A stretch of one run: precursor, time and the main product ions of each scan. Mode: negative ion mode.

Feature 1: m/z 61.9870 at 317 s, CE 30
mass = [61.987]
ab = [100]

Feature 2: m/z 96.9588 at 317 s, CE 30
mass = [96.959, 79.956]
ab = [100, 6]

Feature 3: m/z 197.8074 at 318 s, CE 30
mass = [162.838, 197.808, 160.841, 61.987]
ab = [100, 96, 36, 2]

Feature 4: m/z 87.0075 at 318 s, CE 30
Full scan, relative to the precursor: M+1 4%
mass = [87.008]
ab = [100]

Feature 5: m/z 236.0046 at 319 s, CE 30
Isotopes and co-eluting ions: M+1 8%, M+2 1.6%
mass = [61.987, 142.998, 215.203]
ab = [100, 10, 1]

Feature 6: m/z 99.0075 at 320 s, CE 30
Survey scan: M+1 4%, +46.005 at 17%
mass = [71.013, 99.007, 53.002, 68.997]
ab = [100, 9, 4, 1]

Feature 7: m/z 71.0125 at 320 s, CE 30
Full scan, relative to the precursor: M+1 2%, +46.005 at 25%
mass = [71.013, 53.002, 68.997]
ab = [100, 11, 4]

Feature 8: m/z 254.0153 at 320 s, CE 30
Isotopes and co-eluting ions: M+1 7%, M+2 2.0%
mass = [61.987]
ab = [100]

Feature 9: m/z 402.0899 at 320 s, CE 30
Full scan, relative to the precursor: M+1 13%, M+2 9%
mass = [96.959, 402.090, 74.990, 95.951, 79.956, 259.014, 160.079, 195.034, 274.991, 85.029]
ab = [100, 80, 41, 37, 9, 4, 3, 1, 1, 1]

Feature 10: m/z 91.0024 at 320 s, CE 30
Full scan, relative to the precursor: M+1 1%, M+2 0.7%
mass = [74.868, 52.919]
ab = [100, 97]

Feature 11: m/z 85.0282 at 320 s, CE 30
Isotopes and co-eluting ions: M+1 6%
mass = [55.018, 57.033, 51.032]
ab = [100, 35, 22]

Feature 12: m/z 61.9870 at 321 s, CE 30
mass = [61.987]
ab = [100]

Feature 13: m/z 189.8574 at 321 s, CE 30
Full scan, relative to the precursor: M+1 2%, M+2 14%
mass = [143.864, 161.875, 61.987, 189.858, 101.951]
ab = [100, 49, 16, 14, 1]

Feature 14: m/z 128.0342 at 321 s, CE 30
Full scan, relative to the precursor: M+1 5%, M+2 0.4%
mass = [128.034, 82.028]
ab = [100, 2]

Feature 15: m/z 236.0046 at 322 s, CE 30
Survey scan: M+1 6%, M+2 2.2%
mass = [61.987, 142.998, 173.009]
ab = [100, 10, 1]

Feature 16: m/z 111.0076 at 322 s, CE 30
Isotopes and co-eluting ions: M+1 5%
mass = [83.013, 55.018, 111.008]
ab = [100, 24, 18]

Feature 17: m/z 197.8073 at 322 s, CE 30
mass = [197.807, 162.838, 160.841, 136.076, 154.132, 61.987]
ab = [100, 86, 33, 2, 1, 1]

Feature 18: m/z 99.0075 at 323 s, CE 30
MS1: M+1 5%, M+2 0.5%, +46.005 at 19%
mass = [71.013, 99.008, 53.002, 68.997]
ab = [100, 9, 2, 1]

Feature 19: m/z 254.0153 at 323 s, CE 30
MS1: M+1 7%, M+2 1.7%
mass = [61.987, 142.997]
ab = [100, 1]

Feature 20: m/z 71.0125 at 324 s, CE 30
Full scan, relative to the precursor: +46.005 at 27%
mass = [71.013, 53.002, 68.997, 63.958]
ab = [100, 10, 4, 1]

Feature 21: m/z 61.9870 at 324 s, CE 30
mass = [61.987]
ab = [100]

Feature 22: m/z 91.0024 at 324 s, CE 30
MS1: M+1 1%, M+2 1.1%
mass = [77.623, 65.977]
ab = [100, 98]

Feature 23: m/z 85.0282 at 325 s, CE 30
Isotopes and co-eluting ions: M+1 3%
mass = [57.033, 55.018, 52.164]
ab = [100, 79, 72]

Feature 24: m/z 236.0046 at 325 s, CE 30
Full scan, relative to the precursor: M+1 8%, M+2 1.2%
mass = [61.987, 142.998, 173.009]
ab = [100, 11, 1]

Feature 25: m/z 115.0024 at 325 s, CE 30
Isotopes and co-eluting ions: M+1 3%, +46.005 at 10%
mass = [71.013, 59.013, 67.025, 98.003]
ab = [100, 14, 11, 11]

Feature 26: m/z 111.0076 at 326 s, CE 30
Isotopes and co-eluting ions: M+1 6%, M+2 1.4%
mass = [83.013, 55.017, 111.008, 101.584, 79.489, 76.852, 69.124, 54.354]
ab = [100, 23, 21, 2, 2, 2, 2, 2]

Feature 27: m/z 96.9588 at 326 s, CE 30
mass = [96.959, 79.956]
ab = [100, 5]

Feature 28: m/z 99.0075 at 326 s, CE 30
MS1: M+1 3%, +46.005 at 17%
mass = [71.013, 99.007, 53.002, 58.914]
ab = [100, 11, 2, 2]

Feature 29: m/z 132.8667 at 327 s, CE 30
mass = [115.003, 71.013, 132.867, 72.992, 89.023]
ab = [100, 61, 45, 13, 8]

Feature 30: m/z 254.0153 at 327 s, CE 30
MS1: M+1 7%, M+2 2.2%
mass = [61.987, 213.148, 213.122]
ab = [100, 1, 1]

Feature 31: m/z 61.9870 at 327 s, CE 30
mass = [61.987]
ab = [100]

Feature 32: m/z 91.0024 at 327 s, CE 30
mass = [80.447, 57.284]
ab = [100, 82]

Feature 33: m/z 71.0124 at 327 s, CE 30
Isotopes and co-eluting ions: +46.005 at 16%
mass = [71.013, 53.002, 68.997, 58.605]
ab = [100, 9, 2, 2]

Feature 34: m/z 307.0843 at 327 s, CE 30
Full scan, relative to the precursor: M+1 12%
mass = [307.084, 175.041, 157.030, 115.020, 61.009, 149.045, 247.063, 245.084, 87.044]
ab = [100, 20, 8, 2, 2, 2, 1, 1, 1]

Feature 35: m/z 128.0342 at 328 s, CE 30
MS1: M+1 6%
mass = [128.034, 82.028]
ab = [100, 2]

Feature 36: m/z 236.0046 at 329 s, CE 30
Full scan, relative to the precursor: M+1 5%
mass = [61.987, 142.998, 217.423]
ab = [100, 9, 2]

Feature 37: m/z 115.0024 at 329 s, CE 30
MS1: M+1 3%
mass = [71.013, 56.906, 115.002]
ab = [100, 4, 4]

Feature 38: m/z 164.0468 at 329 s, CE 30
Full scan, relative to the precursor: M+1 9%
mass = [149.023, 121.028, 164.047]
ab = [100, 22, 6]

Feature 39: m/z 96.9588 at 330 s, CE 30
mass = [96.959, 79.956]
ab = [100, 6]

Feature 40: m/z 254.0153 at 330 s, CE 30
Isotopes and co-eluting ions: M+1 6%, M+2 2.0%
mass = [61.987]
ab = [100]

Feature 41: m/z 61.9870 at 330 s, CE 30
mass = [61.987]
ab = [100]

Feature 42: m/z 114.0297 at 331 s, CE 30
mass = [114.030, 71.024, 59.024, 60.086]
ab = [100, 25, 8, 1]

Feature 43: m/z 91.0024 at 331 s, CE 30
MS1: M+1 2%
mass = [54.962, 58.204, 53.319]
ab = [100, 87, 75]

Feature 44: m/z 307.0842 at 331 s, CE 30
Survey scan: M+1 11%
mass = [307.085, 175.041, 157.030, 115.020, 149.045, 61.009, 245.083, 120.995, 159.046, 247.063, 87.044]
ab = [100, 23, 10, 4, 3, 2, 2, 2, 1, 1, 1]

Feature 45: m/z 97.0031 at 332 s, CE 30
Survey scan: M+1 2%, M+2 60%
mass = [97.003, 79.956]
ab = [100, 45]

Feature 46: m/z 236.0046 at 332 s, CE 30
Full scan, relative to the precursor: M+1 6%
mass = [61.987, 142.998, 192.065]
ab = [100, 10, 1]

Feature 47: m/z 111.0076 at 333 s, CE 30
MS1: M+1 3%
mass = [83.013, 55.018, 111.008]
ab = [100, 24, 21]

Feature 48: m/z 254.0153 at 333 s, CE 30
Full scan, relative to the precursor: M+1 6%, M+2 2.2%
mass = [61.987, 215.006]
ab = [100, 1]

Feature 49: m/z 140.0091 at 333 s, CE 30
mass = [97.003, 121.680]
ab = [100, 2]

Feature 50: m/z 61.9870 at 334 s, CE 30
mass = [61.987]
ab = [100]

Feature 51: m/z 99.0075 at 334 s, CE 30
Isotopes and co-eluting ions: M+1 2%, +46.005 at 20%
mass = [71.013, 99.008, 63.890, 61.905]
ab = [100, 14, 2, 1]

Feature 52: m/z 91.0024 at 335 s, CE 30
mass = [64.629]
ab = [100]

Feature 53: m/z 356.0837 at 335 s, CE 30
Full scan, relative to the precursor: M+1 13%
mass = [61.987]
ab = [100]

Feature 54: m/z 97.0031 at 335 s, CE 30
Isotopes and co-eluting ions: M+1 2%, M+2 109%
mass = [97.003, 78.958, 79.956, 52.041]
ab = [100, 3, 2, 1]

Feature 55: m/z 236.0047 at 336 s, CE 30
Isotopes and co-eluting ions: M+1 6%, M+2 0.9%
mass = [61.987, 142.998, 173.009]
ab = [100, 10, 1]

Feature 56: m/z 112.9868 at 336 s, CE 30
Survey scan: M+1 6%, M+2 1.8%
mass = [68.994, 72.992, 85.028, 64.799, 69.433, 75.740]
ab = [100, 41, 39, 24, 23, 21]

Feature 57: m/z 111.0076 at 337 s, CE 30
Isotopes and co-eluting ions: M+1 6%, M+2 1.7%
mass = [83.013, 55.018, 111.008, 84.429, 55.473]
ab = [100, 28, 19, 2, 2]

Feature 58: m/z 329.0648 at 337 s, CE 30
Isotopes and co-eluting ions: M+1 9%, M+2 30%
mass = [329.066, 293.088, 217.155, 217.174, 59.012, 131.034, 51.040]
ab = [100, 45, 14, 11, 10, 9, 8]

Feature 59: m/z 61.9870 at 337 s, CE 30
mass = [61.987]
ab = [100]

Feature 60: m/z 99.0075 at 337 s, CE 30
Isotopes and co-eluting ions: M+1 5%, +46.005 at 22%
mass = [71.013, 99.008, 53.002]
ab = [100, 11, 3]

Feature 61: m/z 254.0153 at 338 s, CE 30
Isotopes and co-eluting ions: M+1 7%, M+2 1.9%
mass = [61.987, 142.998]
ab = [100, 1]

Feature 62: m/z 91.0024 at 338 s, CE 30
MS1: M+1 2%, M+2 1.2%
mass = [78.159, 86.832, 60.787, 58.503, 59.221, 52.892]
ab = [100, 95, 84, 78, 72, 72]

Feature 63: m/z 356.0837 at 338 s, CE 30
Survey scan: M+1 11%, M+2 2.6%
mass = [61.987]
ab = [100]

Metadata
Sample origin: Arabidopsis thaliana
Mass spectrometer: Thermo Q Exactive HF hybrid Orbitrap
Method: HILIC amide, negative mode
Material: plant tissue
Dataset: Arabidopsis Nit1 knockout metabolomics
